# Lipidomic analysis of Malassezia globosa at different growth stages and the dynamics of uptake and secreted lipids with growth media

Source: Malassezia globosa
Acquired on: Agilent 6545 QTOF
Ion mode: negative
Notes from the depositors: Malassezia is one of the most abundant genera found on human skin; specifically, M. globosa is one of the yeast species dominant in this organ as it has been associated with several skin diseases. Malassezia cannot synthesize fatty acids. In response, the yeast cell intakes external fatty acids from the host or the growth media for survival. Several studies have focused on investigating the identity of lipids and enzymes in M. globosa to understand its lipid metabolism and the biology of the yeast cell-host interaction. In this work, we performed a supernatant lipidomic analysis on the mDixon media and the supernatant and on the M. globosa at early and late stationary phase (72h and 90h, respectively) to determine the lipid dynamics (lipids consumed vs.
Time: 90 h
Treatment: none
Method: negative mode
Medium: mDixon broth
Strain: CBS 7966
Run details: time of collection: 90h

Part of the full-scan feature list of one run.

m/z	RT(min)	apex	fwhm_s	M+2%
458.314	23.88	3.8e3	7	-
447.315	23.89	2.1e3	11	-
187.003	23.89	2.7e3	13	-
474.316	23.89	2.6e3	13	-
461.330	23.91	1.9e3	13	35
132.923	23.96	2.9e3	16	-
415.316	24.07	2.2e3	13	-
755.625	24.11	1.9e3	16	-
514.325	24.12	2.0e3	19	-
415.322	24.13	2.6e3	5	-
415.309	24.13	2.4e3	5	-
460.317	24.14	3.6e3	25	-
429.268	24.16	6.3e3	25	-
457.300	24.17	1.1e4	25	-
298.048	24.17	2.2e3	5	-
1898.452	24.18	2.7e4	3	-
219.049	24.18	1.4e4	5	-
1897.450	24.18	1.3e4	4	-
291.051	24.18	1.0e4	5	-
289.058	24.18	2.7e3	4	-
191.000	24.18	4.9e3	6	-
371.067	24.18	4.7e3	6	-
304.052	24.18	2.9e3	5	-
318.103	24.18	2.6e3	4	-
205.013	24.18	2.4e3	6	-
1176.782	24.18	2.3e3	6	-
233.009	24.18	2.2e3	11	-
165.001	24.18	2.1e3	3	-
144.052	24.19	2.5e3	5	-
201.056	24.19	2.4e3	3	-
319.100	24.19	2.3e3	5	-
290.055	24.19	8.4e3	6	-
218.053	24.19	6.2e3	6	-
145.049	24.19	5.6e3	5	-
529.464	24.20	3.1e3	7	-
217.052	24.20	2.2e3	4	-
204.997	24.20	7.1e3	11	-
305.048	24.20	3.2e3	6	-
428.272	24.21	2.1e3	7	-
418.326	24.21	1.9e3	12	-
173.061	24.22	2.0e3	5	-
430.272	24.22	1.9e3	13	-
456.304	24.22	3.1e3	13	-
417.323	24.23	5.3e3	27	-
657.395	24.28	1.8e4	26	-
659.401	24.28	2.4e3	16	-
416.324	24.28	2.4e3	23	-
501.362	24.28	4.0e3	12	-
415.316	24.28	2.5e3	9	-
445.319	24.29	4.7e3	18	-
413.309	24.29	3.1e3	11	-
755.625	24.29	1.9e3	9	-
458.315	24.30	4.1e3	12	-
485.317	24.30	2.6e3	11	-
658.398	24.31	9.1e3	26	-
461.312	24.32	3.1e3	11	-
487.361	24.32	2.3e3	12	-
486.314	24.33	1.4e4	11	-
459.315	24.33	8.3e3	12	-
143.901	24.35	2.2e3	6	-
1053.889	24.35	2.0e3	4	36
1971.468	24.37	9.5e3	4	-
473.313	24.37	6.6e3	41	-
461.329	24.37	2.3e3	12	-
134.894	24.38	2.1e3	20	-
225.026	24.38	1.9e3	2	-
304.052	24.40	4.5e3	5	-
144.052	24.41	2.9e3	5	-
319.100	24.41	2.7e3	4	-
275.057	24.41	2.4e3	5	-
202.999	24.41	2.1e3	6	-
290.055	24.42	9.9e3	5	-
529.465	24.42	3.8e3	7	-
173.061	24.42	2.0e3	5	-
763.602	24.42	3.4e3	38	-
1175.779	24.42	3.1e3	7	-
318.103	24.43	3.1e3	4	-
277.054	24.43	2.3e3	4	-
607.460	24.43	2.0e3	5	-
762.603	24.44	6.1e3	43	-
201.056	24.44	2.7e3	5	-
565.380	24.45	6.4e3	38	-
472.316	24.47	2.5e3	10	-
761.600	24.48	1.0e4	38	-
224.029	24.49	2.7e3	12	-
713.623	24.49	2.1e3	14	-
371.067	24.50	5.1e3	5	-
372.067	24.50	2.7e3	4	-
298.048	24.51	3.1e3	3	-
487.310	24.52	2.1e4	7	-
458.315	24.52	3.3e3	8	-
337.207	24.52	2.3e3	27	-
471.382	24.52	1.9e3	19	-
527.449	24.53	2.7e3	7	-
461.330	24.53	2.0e3	8	-
240.061	24.55	3.3e3	14	-
730.621	24.56	2.1e3	57	-
191.001	24.56	5.6e3	11	-
319.101	24.56	2.9e3	4	-
289.058	24.56	2.9e3	5	-
452.296	24.57	3.4e3	37	-
277.055	24.57	2.8e3	3	26
318.104	24.57	2.7e3	4	-
265.052	24.57	2.3e3	6	-
217.053	24.57	2.3e3	8	-
303.055	24.57	2.2e3	3	-
147.009	24.57	2.0e3	5	-
219.049	24.58	1.6e4	6	3
291.051	24.58	1.3e4	4	-
218.053	24.58	8.7e3	7	-
304.052	24.58	5.7e3	3	-
305.048	24.58	4.8e3	4	-
275.057	24.58	2.5e3	3	-
201.056	24.58	2.2e3	3	-
113.003	24.58	2.2e3	22	-
190.019	24.58	2.0e3	2	-
149.010	24.59	2.9e3	3	-
297.048	24.60	8.7e3	12	-
373.065	24.60	2.1e3	2	-
223.029	24.61	1.4e4	25	-
313.079	24.61	8.4e3	29	-
241.057	24.61	2.0e3	5	-
239.060	24.61	1.3e4	30	-
729.618	24.61	4.3e3	52	-
509.318	24.63	2.5e3	23	-
487.311	24.64	1.4e4	5	15
501.362	24.64	2.1e3	4	-
486.314	24.65	6.8e3	5	-
115.921	24.65	3.9e3	7	-
165.041	24.66	1.0e4	37	-
204.000	24.67	4.1e3	45	-
451.294	24.68	8.8e3	41	-
319.100	24.68	2.7e3	3	-
264.056	24.68	2.0e3	9	-
145.049	24.68	6.3e3	12	-
318.103	24.68	2.7e3	4	-
130.996	24.69	1.4e4	134	-
205.014	24.69	2.3e3	12	-
293.178	24.73	4.4e3	45	-
459.315	24.74	3.9e3	4	-
1272.134	24.74	3.0e3	3	37
139.007	24.74	2.5e3	13	-
487.310	24.74	9.2e3	4	-
157.013	24.75	2.0e3	5	-
147.009	24.75	2.0e3	19	-
130.000	24.77	7.2e3	85	-
115.001	24.77	3.3e3	4	-
745.612	24.78	7.5e3	81	-
318.104	24.78	3.2e3	3	-
290.055	24.78	1.1e4	10	-
289.058	24.78	2.7e3	4	-
103.002	24.81	3.0e3	15	-
488.314	24.81	2.2e3	3	-
415.318	24.82	1.9e3	11	-
459.314	24.83	3.0e3	2	-
453.290	24.83	4.1e3	49	-
104.997	24.84	2.8e3	34	-
128.999	24.84	1.9e3	14	-
276.058	24.85	2.2e3	4	-
746.615	24.89	3.5e3	55	-
443.351	24.91	2.3e3	21	-
200.060	24.91	2.0e3	2	-
277.055	24.93	4.2e3	14	-
159.008	24.94	5.7e3	40	-
103.057	24.99	2.8e3	6	-
132.923	25.00	2.1e3	5	-
128.999	25.04	1.9e3	30	-
292.055	25.05	2.0e3	3	-
104.021	25.11	2.2e3	14	-
204.056	25.14	3.5e3	61	-
205.053	25.15	1.1e4	106	-
1033.988	25.19	1.2e5	74	-
133.011	25.30	2.0e3	4	-
105.017	25.67	4.3e3	6	-
1035.992	25.96	4.6e3	92	-
509.318	26.13	1.9e3	14	-
248.960	26.15	3.0e3	62	-
1033.988	26.24	1.1e5	33	-
115.920	26.29	2.8e3	7	-
112.986	26.29	1.2e4	130	-
415.312	26.31	1.9e3	19	-
415.309	26.57	2.0e3	9	-
134.865	26.64	3.0e3	34	-
132.867	26.73	2.9e3	17	-
415.316	26.75	2.8e3	10	-
445.318	26.80	3.1e3	22	-
459.315	26.82	4.5e3	6	-
458.318	26.83	2.6e3	5	-
501.362	26.84	1.9e3	11	-
447.315	26.88	2.1e3	20	-
415.312	26.89	2.6e3	4	-
443.351	26.90	2.2e3	45	-
325.185	26.93	3.3e3	22	-
311.169	26.93	2.9e3	16	-
116.928	26.93	2.6e3	12	-
755.626	26.93	2.7e3	13	-
487.355	26.94	3.3e3	6	-
339.201	26.95	2.8e3	15	-
486.313	26.96	3.3e4	18	-
485.317	26.99	4.8e3	18	-
